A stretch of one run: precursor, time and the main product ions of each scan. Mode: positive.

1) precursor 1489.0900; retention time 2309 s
    783.5819: 100
    782.5731: 83
    706.5284: 78
    707.5479: 63
    1430.1110: 11
    797.5894: 10
    796.6309: 10
    721.5607: 10
    966.7339: 10
    720.5845: 9
    756.6426: 6
    784.5482: 6
    890.6526: 6
    965.7649: 5
    759.5994: 5
    757.4996: 5
    889.6132: 4
    732.6316: 4
    758.6030: 4
    733.5740: 3
    967.6327: 3
    730.6337: 3
    731.6635: 3

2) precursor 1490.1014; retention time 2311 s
    758.5898: 100
    759.5688: 99
    732.5636: 91
    733.5677: 89
    772.6148: 14
    746.6104: 13
    773.6831: 13
    747.6011: 11
    1432.0171: 10
    941.6837: 6
    916.6659: 6
    942.7145: 5
    915.6598: 5
    760.2231: 3

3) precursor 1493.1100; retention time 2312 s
    760.5905: 100
    759.5854: 95
    733.5641: 87
    734.5671: 85
    761.5859: 48
    732.5710: 35
    758.5780: 34
    735.5522: 31
    1434.0378: 17
    774.5936: 13
    773.5902: 13
    747.6292: 13
    748.5876: 12
    746.6826: 7
    775.6666: 7
    943.6622: 7
    749.6057: 5
    917.7468: 4
    772.6989: 4
    916.7284: 4
    944.6624: 4
    942.7034: 4
    918.6963: 3

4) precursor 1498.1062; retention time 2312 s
    766.5687: 100
    732.5480: 50
    780.5630: 11
    746.5678: 10
    915.6023: 7
    1439.0601: 6
    792.6246: 5
    765.7704: 3
    706.4701: 3
    949.6547: 3
    733.5396: 2
    716.5795: 2

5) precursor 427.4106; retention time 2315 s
    335.3158: 100
    409.3624: 68
    353.3969: 58
    125.0658: 57
    111.0679: 49
    97.0831: 41
    337.3384: 37
    139.1510: 36
    153.0881: 33
    181.1467: 27
    167.1066: 27
    195.1286: 27
    209.1509: 26
    237.2073: 24
    223.2031: 24
    251.2787: 22
    239.2680: 21
    265.2000: 19
    391.3996: 18
    225.1925: 18
    371.2241: 14
    315.2782: 12
    93.0740: 11
    211.2567: 11
    127.1405: 11
    155.1842: 11
    197.2541: 9
    183.1845: 9

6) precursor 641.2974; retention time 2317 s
    624.2187: 100
    267.2158: 64
    339.9593: 18
    622.5789: 2

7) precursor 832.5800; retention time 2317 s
    184.0292: 100
    772.5361: 35
    773.5192: 33
    648.5253: 6
    647.6360: 5
    649.5293: 5
    774.5126: 4
    771.5173: 3
    550.4500: 2
    522.4323: 2
    633.6074: 2

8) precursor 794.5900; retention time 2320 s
    184.0106: 100
    185.0106: 21
    653.5380: 16
    186.0039: 7
    651.5505: 4
    652.6154: 3

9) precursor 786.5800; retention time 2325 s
    184.0372: 100
    185.0134: 27
    743.4786: 13
    645.5236: 11
    186.0395: 10
    727.5369: 3

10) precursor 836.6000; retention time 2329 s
    184.0239: 100
    651.5438: 28
    184.9903: 23
    185.9984: 5
    818.6130: 2

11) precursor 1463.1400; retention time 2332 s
    758.5569: 100
    941.6450: 89
    705.6091: 57
    772.5734: 10
    719.7150: 6
    704.5816: 5
    759.6454: 5
    942.7156: 3
    943.6003: 3

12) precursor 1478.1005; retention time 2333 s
    758.5482: 100
    720.5396: 86
    746.5623: 18
    734.5803: 14
    732.5304: 14
    772.5586: 14
    941.6263: 7
    903.5697: 6
    1419.0054: 6
    760.5712: 4
    759.4987: 4
    721.3723: 2

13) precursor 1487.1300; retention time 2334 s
    782.5526: 100
    965.6324: 94
    705.5927: 54
    967.7336: 13
    784.5688: 11
    796.5939: 11
    783.5120: 7
    703.6055: 5
    966.7522: 4
    704.5559: 4
    766.7011: 3
    719.6632: 3
    1428.1100: 3
    767.6309: 3
    758.5730: 3
    755.5496: 3
    729.5454: 2
    780.6321: 2
    728.6140: 2
    888.7323: 2

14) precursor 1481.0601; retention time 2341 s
    760.5947: 100
    759.6227: 84
    722.5337: 77
    721.6155: 76
    720.6218: 54
    723.5371: 53
    761.6011: 44
    758.6018: 37
    735.6276: 24
    1422.0737: 21
    734.6345: 17
    748.6654: 16
    733.6764: 16
    773.6376: 13
    747.7334: 11
    774.6465: 10
    736.6251: 9
    746.7455: 9
    737.7263: 8
    732.5556: 8
    749.7261: 7
    906.7388: 6
    772.7353: 5
    845.6359: 5
    775.5828: 5
    762.6992: 4
    905.7493: 4
    790.5370: 4

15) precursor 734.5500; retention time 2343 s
    184.0324: 100
    185.0359: 29
    186.0553: 13
    350.2387: 7
    385.2629: 3

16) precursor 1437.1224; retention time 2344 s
    915.6371: 100
    732.5710: 97
    705.6071: 66
    746.6096: 9
    916.5613: 4
    733.5667: 4
    719.6588: 4
    706.4789: 2
    1378.1425: 2
    704.6902: 2

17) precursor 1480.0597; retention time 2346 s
    759.5738: 100
    721.5760: 96
    758.5897: 64
    760.5583: 63
    720.6014: 56
    722.5925: 41
    747.6172: 25
    734.6681: 16
    733.7065: 16
    746.6586: 15
    1421.0208: 15
    773.6565: 14
    748.6004: 14
    774.6455: 11
    942.8522: 10
    732.6818: 10
    735.6689: 8
    772.7519: 8
    943.7899: 6
    736.7584: 6
    904.6625: 4
    761.3749: 3
    941.8296: 3
    766.7283: 3
    905.6503: 2

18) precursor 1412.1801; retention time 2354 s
    706.6021: 100
    707.5873: 55
    889.6616: 53
    705.6135: 49
    890.6538: 46
    888.6665: 15
    720.6350: 4
    721.6401: 3

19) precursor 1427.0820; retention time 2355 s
    721.5844: 100
    904.7830: 95
    706.7424: 86
    720.6469: 70
    905.6321: 60
    722.7277: 47
    707.5896: 39
    705.6350: 31
    903.7600: 18
    734.6306: 12
    735.6759: 9
    746.2441: 6
    1376.4482: 5
    692.5242: 4
    736.8248: 4
    1408.7208: 4
    890.5815: 4
    709.7528: 4
    825.6960: 3
    731.5947: 2
    594.7993: 2

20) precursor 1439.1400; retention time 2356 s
    733.5710: 100
    916.6385: 79
    706.5785: 77
    917.6342: 67
    732.5725: 62
    707.5742: 53
    734.5773: 48
    705.6226: 35
    915.6227: 28
    746.6243: 10
    747.5992: 10
    720.7080: 6
    1380.0898: 5
    748.5948: 4
    721.6439: 3
    890.7188: 3
    889.6788: 3

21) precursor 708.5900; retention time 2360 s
    184.0099: 100
    184.9897: 43
    185.9976: 29
    690.5862: 8
    186.9996: 3

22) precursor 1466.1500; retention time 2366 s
    759.6632: 100
    760.5873: 82
    707.5970: 67
    943.6674: 59
    706.6340: 53
    942.6270: 48
    733.5290: 44
    944.6973: 41
    761.6658: 36
    732.5038: 32
    758.6423: 30
    708.5599: 28
    734.5805: 24
    705.6154: 17
    774.5796: 15
    1406.9019: 8
    773.6321: 8
    747.6056: 7
    720.6410: 7
    721.6500: 7
    941.6296: 7
    775.5547: 4
    863.7754: 4
    791.8359: 4
    746.6464: 3
    688.6864: 3

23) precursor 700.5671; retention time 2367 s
    682.5481: 100
    538.4767: 23
    520.5049: 21
    603.5604: 10
    683.5112: 7
    364.3839: 5
    641.5457: 5
    461.2361: 4
    337.2799: 3

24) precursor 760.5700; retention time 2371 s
    184.0011: 100
    184.9928: 26
    186.0129: 10

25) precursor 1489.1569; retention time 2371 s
    758.5776: 100
    732.5521: 86
    784.6118: 48
    785.5881: 39
    968.6674: 37
    967.6716: 31
    706.5991: 30
    705.5684: 23
    772.5973: 15
    746.5576: 12
    1431.0327: 6
    941.6379: 6
    915.6340: 5
    798.6187: 5
    799.5990: 4
    783.8629: 3
    720.6527: 2
    707.5845: 2

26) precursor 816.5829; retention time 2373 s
    183.9793: 100
    631.5758: 20
    550.3267: 17
    675.5130: 15
    506.3931: 4
    756.6169: 2
    757.5977: 2

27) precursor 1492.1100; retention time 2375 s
    759.6048: 100
    733.5592: 79
    760.5758: 62
    732.5394: 53
    734.5781: 51
    758.5967: 51
    785.6016: 28
    786.5975: 26
    969.6893: 21
    706.6088: 18
    707.5969: 18
    747.5656: 13
    773.6185: 13
    968.7194: 12
    970.6678: 12
    784.6087: 12
    1433.0947: 10
    708.5637: 10
    746.5845: 10
    774.6413: 9
    787.6021: 8
    748.5581: 8
    916.6874: 7
    772.6951: 6
    942.6722: 6
    943.6615: 6
    705.6527: 5
    967.6215: 4

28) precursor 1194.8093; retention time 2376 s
    841.2836: 100
    785.2641: 91
    729.2149: 63
    897.3523: 60
    731.3975: 55
    675.3545: 37
    619.2615: 22
    953.4477: 17
    563.2056: 16
    787.4697: 12
    899.5767: 12
    843.5574: 8
    786.0734: 4
    896.0857: 3
    842.3243: 2
    898.0915: 2
    783.7638: 2
    1009.5955: 2

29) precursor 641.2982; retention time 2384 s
    624.2036: 100
    267.2407: 65
    339.9708: 22
    585.4231: 19
    584.5134: 4
    249.2467: 3
    622.6644: 3

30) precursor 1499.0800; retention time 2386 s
    766.5812: 100
    767.6473: 85
    809.5748: 61
    793.6011: 48
    792.5874: 47
    759.6254: 39
    690.6205: 36
    732.6073: 35
    741.5919: 30
    708.5437: 29
    808.6837: 28
    733.6821: 28
    740.6387: 26
    706.6879: 26
    707.6090: 23
    782.5621: 23
    1439.9861: 21
    758.6091: 20
    691.6767: 19
    791.5916: 17
    965.7157: 17
    717.6632: 16
    976.9894: 15
    746.6738: 15
    975.7020: 14
    790.6399: 13
    716.6835: 11
    768.5259: 10

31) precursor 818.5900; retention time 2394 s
    184.0088: 100
    184.9922: 19
    633.6004: 12
    551.3315: 11
    550.3442: 6
    552.3367: 5
    185.9982: 4
    759.5641: 3
    507.4135: 2

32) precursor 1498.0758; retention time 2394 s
    808.6027: 100
    766.6588: 76
    690.5566: 68
    792.6053: 58
    791.6096: 49
    732.5819: 47
    706.6646: 44
    707.6555: 33
    740.6479: 29
    790.6602: 25
    758.5664: 25
    716.5704: 24
    708.6090: 22
    1439.0151: 22
    782.6612: 17
    975.7712: 15
    784.6550: 12
    765.8855: 12
    991.8042: 11
    793.6657: 11
    807.6359: 11
    974.6736: 10
    806.7384: 9
    704.6517: 9
    976.7346: 9
    822.6656: 8
    721.6757: 7
    691.5226: 6

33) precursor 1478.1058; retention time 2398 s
    758.6167: 100
    720.5979: 85
    746.6151: 54
    732.6075: 39
    772.6999: 16
    734.6721: 12
    1419.1351: 9
    760.6774: 7
    941.7814: 6
    903.6731: 4
    929.7279: 3
    915.6466: 2
    759.4924: 2

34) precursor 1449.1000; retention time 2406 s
    759.5696: 100
    758.5629: 96
    690.5276: 80
    691.5360: 78
    773.6169: 15
    772.5856: 14
    705.6765: 12
    929.6328: 11
    717.5429: 11
    704.5760: 10
    732.5365: 10
    746.6031: 10
    716.5787: 10
    1390.0027: 9
    942.6698: 9
    733.5781: 8
    941.6382: 8
    703.6298: 7
    873.6587: 5
    915.6228: 5
    874.7637: 4
    760.4499: 3

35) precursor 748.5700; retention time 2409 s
    184.0031: 100
    390.2427: 62
    184.9959: 30
    359.2276: 15
    730.5023: 12
    186.0197: 12
    388.2331: 9
    364.1964: 7
    385.2551: 3

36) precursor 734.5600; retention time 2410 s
    184.0371: 100
    185.0145: 29
    185.9926: 12

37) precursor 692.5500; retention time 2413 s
    184.0430: 100
    185.0084: 24
    186.0078: 10
    636.4346: 8
    452.3100: 4
    451.2937: 3
    551.5303: 3

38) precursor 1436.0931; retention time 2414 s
    746.5725: 100
    690.5541: 88
    760.5958: 14
    704.5765: 13
    929.6440: 9
    716.5807: 6
    1377.0874: 6
    873.5999: 5
    720.6175: 5
    747.2111: 3

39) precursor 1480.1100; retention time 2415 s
    790.6095: 100
    747.5848: 77
    690.5634: 65
    733.5656: 61
    734.6423: 51
    746.5784: 47
    732.5756: 46
    721.5569: 45
    748.6806: 44
    759.5922: 38
    760.6400: 37
    720.6557: 37
    758.6664: 28
    722.5265: 24
    1421.2096: 18
    773.5815: 15
    804.6605: 14
    761.5588: 14
    762.6837: 9
    973.6538: 8
    774.7457: 8
    735.7391: 7
    873.7034: 6
    704.5958: 6
    916.7825: 5
    943.7196: 4
    772.6866: 4
    706.7015: 4

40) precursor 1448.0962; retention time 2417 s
    758.5784: 100
    690.5621: 87
    772.6025: 15
    704.5637: 12
    716.5740: 11
    732.5829: 10
    941.6080: 9
    1389.1167: 5
    873.7009: 5
    759.2212: 4
    746.6107: 3
    691.5685: 2

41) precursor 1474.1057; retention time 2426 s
    784.5771: 100
    690.5245: 76
    758.5570: 32
    716.5293: 30
    798.5670: 15
    704.5103: 9
    967.7278: 8
    1415.1107: 7
    873.6866: 5
    783.6669: 4
    691.5514: 4
    772.5233: 4
    742.5455: 3
    730.5141: 3
    782.6433: 3
    692.6161: 2
    941.7153: 2

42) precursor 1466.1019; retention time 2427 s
    746.5807: 100
    720.5751: 86
    760.6013: 18
    734.5928: 17
    733.5594: 7
    1407.1096: 6
    732.6589: 6
    747.5352: 6
    929.7151: 5
    903.6733: 5
    719.6462: 5
    759.6735: 4
    707.5815: 3
    748.5917: 3
    758.6486: 3
    718.6796: 3
    706.5709: 2

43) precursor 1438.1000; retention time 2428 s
    692.5860: 100
    746.6121: 92
    747.6051: 89
    691.5862: 77
    748.6136: 65
    690.5942: 51
    706.6713: 42
    760.6354: 23
    732.5995: 22
    761.6540: 17
    705.6170: 16
    1379.2056: 14
    720.6556: 14
    718.7408: 11
    929.6980: 10
    930.7521: 10
    762.6529: 9
    717.6835: 9
    704.7576: 8
    721.7162: 6
    733.7006: 5
    875.6832: 5
    931.7526: 5
    916.6995: 4
    915.6437: 3
    716.7294: 3
    874.8684: 3
    722.7144: 3

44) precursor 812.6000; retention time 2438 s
    184.0237: 100
    627.5447: 30
    753.5106: 22
    184.9888: 22
    186.0085: 6
    671.5242: 6
    769.4869: 5
    794.5977: 3
    725.5196: 3
    207.9336: 2
    605.6710: 2

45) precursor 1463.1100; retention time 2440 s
    746.6182: 100
    747.6153: 80
    716.5859: 79
    717.6171: 77
    773.6054: 35
    690.6080: 33
    772.6660: 31
    691.5773: 26
    760.6855: 16
    1404.1692: 15
    730.6976: 15
    731.6112: 13
    705.7397: 11
    761.6715: 10
    941.7535: 9
    930.7516: 8
    758.5444: 7
    787.7367: 7
    929.7437: 7
    704.6981: 4
    899.6884: 4
    900.7953: 4
    786.6201: 4
    956.7993: 3
    721.6597: 3
    955.8280: 2
    874.8434: 2
    759.6221: 2

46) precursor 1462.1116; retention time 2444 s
    746.5828: 100
    716.5648: 96
    772.6156: 43
    690.5762: 34
    730.5761: 16
    760.5878: 13
    929.6290: 11
    704.5372: 9
    1403.1610: 8
    786.6080: 6
    899.7257: 4
    758.6385: 3
    955.7122: 3
    873.6964: 3
    742.6715: 2
    942.7944: 2

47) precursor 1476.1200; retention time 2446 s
    692.5385: 100
    784.6071: 87
    718.5986: 29
    758.5576: 25
    785.5756: 16
    798.6029: 15
    967.6407: 14
    759.5151: 13
    717.5366: 13
    691.5618: 12
    706.5769: 12
    786.5745: 11
    1417.1154: 10
    760.5919: 8
    772.6017: 8
    716.6156: 8
    730.5770: 8
    690.5458: 7
    746.5737: 5
    693.5568: 5
    773.6234: 4
    704.6213: 4
    732.6387: 4
    875.5498: 4
    783.8173: 4
    955.6719: 3
    744.5923: 3
    941.6785: 3

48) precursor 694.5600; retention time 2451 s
    184.0069: 100
    185.0115: 33
    638.4328: 19
    186.0221: 13
    637.4203: 4

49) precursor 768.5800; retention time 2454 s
    184.0060: 100
    709.4896: 57
    627.5248: 51
    185.0088: 19
    585.5144: 10
    626.5566: 7
    527.3447: 6
    186.0093: 6
    528.3113: 4
    625.5322: 4
    526.3445: 2

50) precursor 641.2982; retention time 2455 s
    585.3965: 100
    624.2838: 77
    267.2001: 51
    623.6690: 20
    339.9603: 18
    529.3309: 9
    584.3807: 6
    586.0670: 5
    570.4615: 4
    249.1906: 3
    303.1601: 2

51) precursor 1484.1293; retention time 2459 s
    792.6202: 100
    692.5898: 77
    718.6072: 24
    766.6226: 20
    806.6434: 17
    706.6173: 11
    767.5874: 9
    1425.1317: 9
    793.6444: 8
    975.7345: 8
    717.5937: 7
    768.6749: 5
    716.6781: 5
    875.6489: 5
    794.6635: 4
    732.7061: 4
    780.7012: 3
    693.5703: 3
    691.6547: 3
    690.5748: 2

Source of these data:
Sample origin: Homo sapiens
MS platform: LTQ Orbitrap Velos
Preparation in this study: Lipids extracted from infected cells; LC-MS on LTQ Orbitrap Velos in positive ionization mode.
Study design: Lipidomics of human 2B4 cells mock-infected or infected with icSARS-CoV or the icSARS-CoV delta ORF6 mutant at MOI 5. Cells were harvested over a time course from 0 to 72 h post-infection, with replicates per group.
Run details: treatment: icSARS-CoV delta ORF6 mutant infection; strain: 2B4; dose: MOI 5; time: 72 h post-infection; material: cells; method: lipidomics, positive ionization, LTQ Orbitrap Velos
Title: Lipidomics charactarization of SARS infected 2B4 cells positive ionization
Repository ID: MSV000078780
